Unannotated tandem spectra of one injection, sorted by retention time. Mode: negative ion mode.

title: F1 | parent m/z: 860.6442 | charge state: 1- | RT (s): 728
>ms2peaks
281.2494(1.000), 78.9579(0.456), 309.2796(0.395), 60.9398(0.296), 255.2331(0.294), 311.2942(0.288), 702.0516(0.239), 337.3114(0.203),
168.0427(0.170), 800.6428(0.160), 526.5497(0.138), 283.2672(0.137), 245.7856(0.113), 329.1763(0.104), 321.3780(0.101)

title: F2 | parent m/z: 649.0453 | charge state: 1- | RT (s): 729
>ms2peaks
649.0463(1.000), 435.0231(0.192), 629.0386(0.040), 213.0147(0.028), 580.0515(0.025), 387.0263(0.023), 60.9399(0.019), 347.0127(0.019),
367.0214(0.017), 104.8617(0.010), 104.0197(0.008)

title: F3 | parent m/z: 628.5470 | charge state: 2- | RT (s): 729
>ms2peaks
609.0285(1.000), 521.0206(0.778), 661.0418(0.732), 501.0146(0.394), 578.0402(0.378), 702.9535(0.375), 117.4670(0.325), 460.9949(0.312),
481.0057(0.308), 467.6232(0.302), 608.0269(0.298), 115.5404(0.267)

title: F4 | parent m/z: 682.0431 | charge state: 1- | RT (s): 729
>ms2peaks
453.0334(1.000), 682.0444(0.539), 213.0142(0.386), 143.0107(0.208), 650.0485(0.090), 60.9374(0.070), 83.0493(0.069), 229.0104(0.065),
239.0119(0.053), 60.9342(0.053), 237.8448(0.040), 92.9947(0.038), 255.2333(0.037), 642.9799(0.035)

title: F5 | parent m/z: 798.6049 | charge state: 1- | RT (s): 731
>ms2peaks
59.0128(1.000), 89.0235(0.931), 78.9581(0.903), 281.2488(0.619), 168.0430(0.602), 337.3116(0.598), 101.0235(0.426), 71.0128(0.347),
119.0342(0.233), 309.2799(0.187), 113.0238(0.164), 618.5823(0.160), 309.3158(0.117), 60.9385(0.091), 252.2343(0.078), 280.2657(0.074),
179.0562(0.072), 340.8112(0.056), 701.4427(0.054), 94.9381(0.052), 222.0721(0.046), 117.9724(0.046)

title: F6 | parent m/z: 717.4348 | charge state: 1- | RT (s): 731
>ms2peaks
142.8755(1.000), 125.8725(0.542), 269.2492(0.349), 717.4324(0.217), 270.2555(0.197), 141.8674(0.190), 103.9194(0.187), 60.9353(0.125),
159.8782(0.105), 157.8628(0.096), 149.9042(0.090), 175.9205(0.081), 147.9253(0.061), 701.4568(0.056), 470.2461(0.056), 681.4532(0.053),
475.2508(0.052), 256.2393(0.045), 458.0872(0.045), 309.2311(0.045), 84.9998(0.037)

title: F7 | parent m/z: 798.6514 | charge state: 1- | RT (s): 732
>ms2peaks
78.9581(1.000), 59.0128(0.890), 281.2495(0.827), 337.3109(0.713), 89.0235(0.708), 168.0429(0.488), 71.0127(0.324), 101.0232(0.275),
309.2808(0.226), 119.0343(0.192), 113.0232(0.191), 60.9400(0.174), 618.5817(0.142), 702.5247(0.114), 239.2379(0.098), 702.4036(0.084),
169.0463(0.073)

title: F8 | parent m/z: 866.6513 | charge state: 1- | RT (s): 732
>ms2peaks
89.0233(1.000), 71.0127(0.575), 119.0341(0.492), 60.9412(0.454), 101.0236(0.396), 213.0148(0.374), 230.2495(0.364), 454.1073(0.325),
597.0803(0.316), 126.0333(0.291)

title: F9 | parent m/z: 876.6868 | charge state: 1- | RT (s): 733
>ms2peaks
702.3889(1.000), 60.9371(0.930), 719.1255(0.638), 151.9891(0.593), 89.0237(0.589), 339.3290(0.577), 651.5729(0.543), 60.9413(0.542),
96.9588(0.532), 702.2695(0.532), 360.8062(0.489)

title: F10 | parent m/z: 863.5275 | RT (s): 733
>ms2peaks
702.2582(1.000)

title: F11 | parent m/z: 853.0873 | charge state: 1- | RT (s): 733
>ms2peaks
853.0817(1.000), 60.9398(0.525), 279.2355(0.300), 61.9873(0.236), 658.1393(0.216), 194.9648(0.215), 115.8866(0.207), 321.3856(0.193)

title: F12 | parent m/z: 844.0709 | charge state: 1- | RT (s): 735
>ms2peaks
301.7083(1.000), 60.9402(0.983), 702.5206(0.758), 78.9579(0.606), 152.9961(0.543), 777.8430(0.434), 421.8304(0.395), 94.0802(0.364),
68.0227(0.359), 155.1833(0.352), 151.0301(0.336)

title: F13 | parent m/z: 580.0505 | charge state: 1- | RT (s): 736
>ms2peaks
580.0504(1.000), 367.0361(0.084), 218.9982(0.027), 491.0482(0.017), 559.0375(0.016), 560.0455(0.016), 511.0515(0.009), 559.8558(0.008),
432.0202(0.008), 281.8475(0.008), 452.4806(0.007), 62.9259(0.007), 320.1452(0.007), 232.7540(0.006), 301.7055(0.006), 50.9570(0.006),
51.0090(0.005)

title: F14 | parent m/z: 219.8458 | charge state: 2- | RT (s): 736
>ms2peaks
219.8456(1.000), 160.8417(0.109), 201.8346(0.025), 202.8861(0.015), 129.8669(0.014), 159.8937(0.012), 184.8766(0.011), 201.8800(0.008),
187.8882(0.007), 166.8659(0.006), 143.8984(0.006)

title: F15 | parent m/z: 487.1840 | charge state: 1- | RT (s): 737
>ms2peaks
259.1069(1.000), 73.0398(0.681), 487.1835(0.569), 215.9659(0.151), 85.0398(0.081), 173.0587(0.081), 215.9926(0.076), 467.0009(0.035),
301.1185(0.030), 426.9964(0.027), 285.8498(0.023), 210.1195(0.022), 238.2811(0.022), 187.9910(0.021)

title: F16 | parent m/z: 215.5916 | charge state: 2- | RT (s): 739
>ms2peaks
125.8725(1.000), 157.8629(0.309), 194.9875(0.201), 166.9934(0.115), 126.8804(0.074), 182.8595(0.072), 60.9397(0.058), 170.8701(0.053),
195.0071(0.048), 128.9959(0.048), 159.0421(0.044), 153.1277(0.035), 164.9953(0.034), 197.1195(0.032), 116.9949(0.032), 167.0084(0.024),
201.8664(0.023), 122.7764(0.023), 61.9872(0.021), 99.9251(0.020)

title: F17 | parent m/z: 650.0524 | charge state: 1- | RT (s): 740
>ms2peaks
650.0514(1.000), 213.0138(0.182), 435.0214(0.134), 436.0269(0.081), 60.9407(0.071), 348.0200(0.041), 387.0207(0.027)

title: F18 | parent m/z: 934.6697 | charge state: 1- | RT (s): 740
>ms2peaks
934.6680(1.000), 96.9594(0.890), 702.1404(0.210), 898.6092(0.150), 458.7248(0.100), 129.8309(0.094), 140.8169(0.091)

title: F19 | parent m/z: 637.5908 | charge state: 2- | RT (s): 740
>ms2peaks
60.9369(1.000), 85.3112(0.442), 511.0540(0.407), 346.7188(0.395), 76.9502(0.392), 78.0480(0.372), 188.4610(0.371)

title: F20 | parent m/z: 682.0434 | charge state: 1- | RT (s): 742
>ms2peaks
453.0333(1.000), 682.0435(0.468), 213.0144(0.336), 143.0106(0.188), 650.0551(0.111), 60.9395(0.101), 229.0096(0.080), 83.0493(0.049),
552.1735(0.034), 92.9949(0.033), 644.2111(0.033), 51.0676(0.033), 175.8282(0.030)

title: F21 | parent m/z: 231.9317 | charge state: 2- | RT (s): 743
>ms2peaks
175.9418(1.000), 99.9250(0.787), 115.9200(0.604), 187.9417(0.567), 186.9340(0.556), 116.9278(0.451), 143.9514(0.435), 142.9436(0.355),
100.9327(0.344), 129.9359(0.336), 127.8696(0.321), 144.9227(0.296), 84.9378(0.274), 215.7597(0.272), 147.9463(0.163), 157.9310(0.138),
113.9407(0.113), 218.9243(0.106), 159.8596(0.086), 60.7801(0.075), 215.7852(0.067), 159.0426(0.065), 128.9281(0.061), 85.9455(0.058),
168.0712(0.055), 141.9360(0.053), 160.0449(0.048), 68.7348(0.034), 82.4652(0.032), 182.8175(0.032), 103.6051(0.031), 195.5516(0.031),
114.9486(0.031), 111.4229(0.028), 226.7722(0.028), 109.4330(0.027)

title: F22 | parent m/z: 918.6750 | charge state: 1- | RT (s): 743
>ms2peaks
918.6693(1.000), 96.9590(0.637), 701.6324(0.204), 68.0990(0.118), 199.7741(0.117), 825.3680(0.112), 109.9409(0.111)

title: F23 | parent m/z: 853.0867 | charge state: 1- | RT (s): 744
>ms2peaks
853.0966(1.000), 60.9405(0.654), 701.7319(0.291), 67.0469(0.207)

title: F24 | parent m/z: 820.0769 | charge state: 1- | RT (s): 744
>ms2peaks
820.0690(1.000), 60.9403(0.409), 701.6081(0.309), 759.7476(0.296), 78.9583(0.254), 699.6495(0.193), 59.0128(0.192), 103.9197(0.184),
168.0436(0.179), 122.0587(0.169), 269.2496(0.168), 174.9984(0.163), 759.5646(0.161), 120.8923(0.143), 146.9507(0.134)

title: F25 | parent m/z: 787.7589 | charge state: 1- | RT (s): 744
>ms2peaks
78.9581(1.000), 168.0426(0.645), 787.7574(0.335), 283.2652(0.180), 281.2493(0.118), 743.7620(0.096), 169.0457(0.093), 60.9361(0.075),
60.9392(0.074), 152.9952(0.068), 170.0477(0.062), 701.6399(0.059), 383.0983(0.054), 462.9288(0.050), 255.2332(0.047), 105.1208(0.046),
122.9844(0.046), 68.9150(0.042)

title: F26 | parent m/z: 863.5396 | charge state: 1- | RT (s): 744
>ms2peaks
213.0144(1.000), 60.9386(0.677), 701.9278(0.646), 435.0191(0.437), 520.4431(0.412), 533.2361(0.368), 353.3015(0.359), 290.1355(0.323),
352.0055(0.322)

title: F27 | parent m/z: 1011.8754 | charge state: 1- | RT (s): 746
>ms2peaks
301.6574(1.000), 702.5867(0.405), 669.5613(0.312), 132.3144(0.304), 74.7117(0.244)

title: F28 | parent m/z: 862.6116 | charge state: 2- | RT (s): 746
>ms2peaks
215.0616(1.000), 215.0350(0.664), 60.9432(0.349), 213.0151(0.269), 737.8500(0.127), 763.5992(0.119), 65.7394(0.111), 681.0233(0.110),
435.0198(0.107), 94.3611(0.100), 111.3381(0.100)

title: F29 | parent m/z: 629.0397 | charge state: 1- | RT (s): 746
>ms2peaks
629.0392(1.000), 215.0285(0.132), 215.0550(0.067), 60.9420(0.029), 609.0366(0.017), 566.8101(0.015), 60.9389(0.015), 296.0026(0.014),
283.8559(0.014), 544.1960(0.013), 80.9942(0.012), 57.0126(0.011)

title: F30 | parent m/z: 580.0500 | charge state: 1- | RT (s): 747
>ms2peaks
580.0504(1.000), 367.0349(0.085), 559.0353(0.018), 560.0410(0.018), 60.9421(0.013), 491.0482(0.013), 60.9386(0.013), 301.7086(0.012),
317.8165(0.008), 496.7985(0.006), 54.9146(0.006), 268.0063(0.006), 281.0268(0.006), 192.8952(0.006), 526.2234(0.006), 56.9608(0.005)

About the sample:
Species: Danio rerio
MS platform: Thermo Q Exactive HF-X Orbitrap
This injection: method: reversed phase C18, positive/negative switching, lipidomics; time: 4 weeks; material: muscle; genotype: tango2 mutant; chromatography: Reversed phase; ACQUITY UPLC BEH C18 (100 x 2.1mm,1.7um)
Study: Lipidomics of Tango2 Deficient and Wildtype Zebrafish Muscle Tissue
